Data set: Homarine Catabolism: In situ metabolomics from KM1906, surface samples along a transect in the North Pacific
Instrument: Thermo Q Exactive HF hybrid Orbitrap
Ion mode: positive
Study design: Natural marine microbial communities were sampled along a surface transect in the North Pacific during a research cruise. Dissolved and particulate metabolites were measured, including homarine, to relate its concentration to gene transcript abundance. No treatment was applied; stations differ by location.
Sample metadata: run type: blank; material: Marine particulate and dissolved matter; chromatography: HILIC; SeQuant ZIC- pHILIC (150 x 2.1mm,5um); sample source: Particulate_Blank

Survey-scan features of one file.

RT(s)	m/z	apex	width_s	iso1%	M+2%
932	198.185	2.9e4	28	-	-
933	316.945	3.9e4	27	-	-
933	141.014	3.5e4	5	-	-
933	142.048	3.4e4	5	-	-
933	184.075	3.3e4	31	-	-
933	131.118	3.2e4	18	-	-
933	452.946	3.0e4	13	-	-
933	87.056	3.0e4	24	-	-
933	154.948	2.9e4	10	-	-
934	83.039	4.5e4	15	-	-
934	306.975	3.1e4	5	-	-
935	225.207	5.3e4	62	-	-
936	186.185	3.1e4	24	-	-
937	116.071	7.0e4	25	-	-
937	122.687	3.2e4	14	-	-
938	114.956	1.4e5	76	-	-
938	73.532	9.3e4	5	-	-
938	470.902	3.2e4	7	-	-
938	123.395	3.2e4	12	-	-
938	228.019	3.1e4	12	-	-
939	241.943	6.7e4	47	-	-
939	151.097	2.8e4	7	-	-
940	133.097	9.4e4	23	-	-
940	298.947	4.0e4	17	-	-
940	375.117	3.8e4	9	-	-
940	183.035	3.7e4	15	-	-
941	81.521	3.8e4	16	-	-
941	113.071	3.0e4	6	-	-
941	211.097	2.8e4	14	-	-
942	367.094	3.8e4	13	-	-
942	400.912	3.2e4	18	-	-
942	181.122	2.9e4	36	-	-
943	122.097	3.9e4	12	-	-
943	215.019	3.8e4	85	-	-
943	140.067	3.4e4	69	-	-
943	290.269	3.4e4	25	-	-
943	164.136	3.2e4	8	-	-
944	106.038	2.9e4	21	-	-
945	132.102	7.4e4	179	-	-
946	140.015	3.3e4	13	-	-
946	262.050	2.8e4	14	-	-
946	259.955	2.8e4	16	-	-
947	101.071	3.8e4	18	-	-
947	360.181	3.1e4	29	-	-
948	144.052	5.4e4	93	-	-
948	227.248	4.4e4	38	-	-
950	144.138	4.0e4	40	-	-
950	370.991	3.0e4	11	-	-
951	167.013	3.2e4	23	-	-
952	89.060	3.0e4	5	-	-
953	95.061	1.4e5	13	-	-
953	70.066	1.4e5	11	-	-
953	159.022	8.3e4	17	-	-
953	85.052	7.5e4	9	-	-
953	97.077	6.0e4	11	-	-
953	115.557	4.3e4	6	-	-
953	70.041	4.2e4	20	-	-
953	113.046	3.8e4	14	-	-
953	141.014	3.4e4	19	-	-
953	108.045	2.9e4	5	-	-
954	96.056	7.9e4	4	-	-
954	120.056	6.5e4	10	-	-
954	137.057	5.4e4	12	-	-
954	102.536	4.6e4	19	-	-
954	86.097	2.9e4	7	-	-
955	96.045	9.2e4	8	-	-
955	115.123	6.2e4	76	-	-
955	234.185	4.7e4	6	-	-
955	180.073	3.7e4	8	-	-
955	229.199	3.4e4	7	-	-
955	536.166	3.2e4	10	-	-
955	73.066	3.4e4	5	-	-
955	116.953	3.2e4	18	-	-
955	260.952	3.1e4	33	-	-
955	153.033	2.9e4	13	-	-
956	72.081	1.9e5	20	-	-
956	97.040	1.0e5	14	-	-
956	142.123	3.9e4	16	-	-
956	110.072	3.2e4	10	-	-
956	111.067	3.0e4	5	-	-
956	187.126	2.8e4	11	-	-
957	99.056	4.6e4	42	-	-
957	105.045	4.5e4	10	-	-
957	199.054	3.1e4	20	-	-
957	230.140	2.8e4	14	-	-
958	212.074	1.7e5	33	-	-
958	341.995	5.2e4	38	-	-
958	257.921	4.0e4	71	-	-
958	253.965	3.0e4	17	-	-
959	262.050	3.8e4	17	-	-
959	111.541	3.6e4	24	-	-
959	341.104	2.9e4	14	-	-
959	211.097	2.8e4	24	-	-
960	240.957	3.3e4	20	-	-
960	181.048	3.2e4	21	-	-
960	126.067	3.2e4	23	-	-
960	175.990	3.2e4	47	-	-
961	128.107	3.2e4	4	-	-
961	105.074	3.2e4	21	-	-
962	102.092	1.2e5	209	-	-
962	140.997	1.1e5	87	-	-
962	320.109	8.4e4	47	-	-
962	77.039	7.6e4	25	-	-
962	227.241	4.6e4	34	-	-
962	159.008	3.3e4	12	-	-
962	161.014	3.1e4	9	-	-
962	259.955	3.0e4	18	-	-
963	216.095	7.6e4	101	-	-
963	172.153	3.8e4	27	-	-
963	93.041	3.1e4	11	-	-
963	242.000	2.9e4	8	-	-
964	282.970	8.2e4	92	-	-
964	144.138	4.1e4	9	-	-
964	242.996	3.1e4	35	-	-
964	234.185	2.8e4	15	-	-
965	142.002	1.0e5	62	-	-
965	274.274	4.7e4	54	-	-
965	109.102	3.8e4	42	-	-
965	475.963	3.4e4	8	-	-
965	94.544	5.5e4	26	-	-
966	340.945	3.5e4	21	-	-
966	115.558	3.2e4	12	-	-
966	298.947	2.9e4	10	-	-
967	227.246	4.2e4	8	-	-
967	91.030	4.1e4	34	-	-
967	99.041	3.5e4	36	-	-
967	98.978	3.2e4	17	-	-
967	308.991	3.1e4	23	-	-
967	186.961	3.1e4	11	-	-
967	208.127	3.0e4	11	-	-
968	198.185	4.0e4	33	-	-
968	67.042	3.3e4	8	-	-
969	199.181	4.7e4	23	-	-
969	171.102	3.2e4	10	-	-
969	304.248	2.9e4	8	-	-
970	102.536	4.1e4	15	-	-
970	118.123	3.2e4	19	-	-
970	386.932	3.1e4	14	-	-
970	131.118	2.8e4	16	-	-
972	90.526	1.2e5	49	-	-
972	107.086	3.2e4	11	-	-
972	123.396	3.1e4	37	-	-
972	141.014	3.1e4	33	-	-
973	125.071	9.7e4	292	-	-
973	142.996	3.5e4	5	-	-
973	98.985	3.2e4	34	-	-
973	496.918	3.2e4	15	-	-
974	261.005	4.0e4	35	-	-
974	153.091	2.8e4	14	-	-
975	73.532	1.1e5	40	-	-
975	246.181	6.8e4	23	-	-
975	316.946	3.6e4	24	-	-
975	341.104	3.5e4	4	-	-
975	123.117	3.4e4	12	-	-
976	101.028	6.1e4	26	-	-
976	360.181	3.5e4	14	-	-
976	251.985	3.3e4	11	-	-
976	101.071	3.2e4	17	-	-
977	279.159	8.1e4	63	-	-
977	110.072	3.6e4	17	-	-
977	225.980	3.4e4	11	-	-
977	322.947	3.3e4	8	-	-
977	227.245	2.9e4	5	-	-
978	183.034	3.6e4	42	-	-
978	179.054	3.3e4	8	-	-
978	186.961	3.1e4	9	-	-
979	140.015	3.0e4	15	-	-
980	161.096	4.5e4	25	-	-
982	101.028	4.6e4	13	-	-
982	83.039	3.7e4	26	-	-
983	298.947	2.9e4	19	-	-
983	192.954	2.8e4	9	-	-
984	91.030	4.9e4	9	-	-
984	109.102	3.8e4	7	-	-
984	130.086	3.0e4	50	-	-
984	101.985	1.0e5	227	-	-
984	159.975	3.5e4	6	-	-
985	316.946	3.4e4	8	-	-
987	95.050	1.9e5	18	-	-
987	114.956	1.6e5	43	-	-
987	106.038	3.4e4	49	-	-
988	180.073	3.3e4	11	-	-
990	97.077	3.9e4	24	-	-
990	101.071	3.2e4	32	-	-
991	100.040	3.3e4	10	-	-
992	188.924	4.3e4	31	-	-
992	181.122	3.0e4	35	-	-
993	144.139	4.0e4	18	-	-
993	98.978	3.7e4	36	-	-
993	104.050	3.6e4	23	-	-
993	137.056	2.8e4	15	-	-
994	183.078	3.1e4	17	-	-
995	450.948	5.7e4	23	-	-
995	240.957	3.2e4	17	-	-
995	266.956	3.0e4	9	-	-
995	143.040	3.0e4	15	-	-
995	198.185	3.0e4	5	-	-
997	140.021	1.7e5	159	-	-
997	341.104	3.7e4	22	-	-
997	111.541	3.1e4	14	-	-
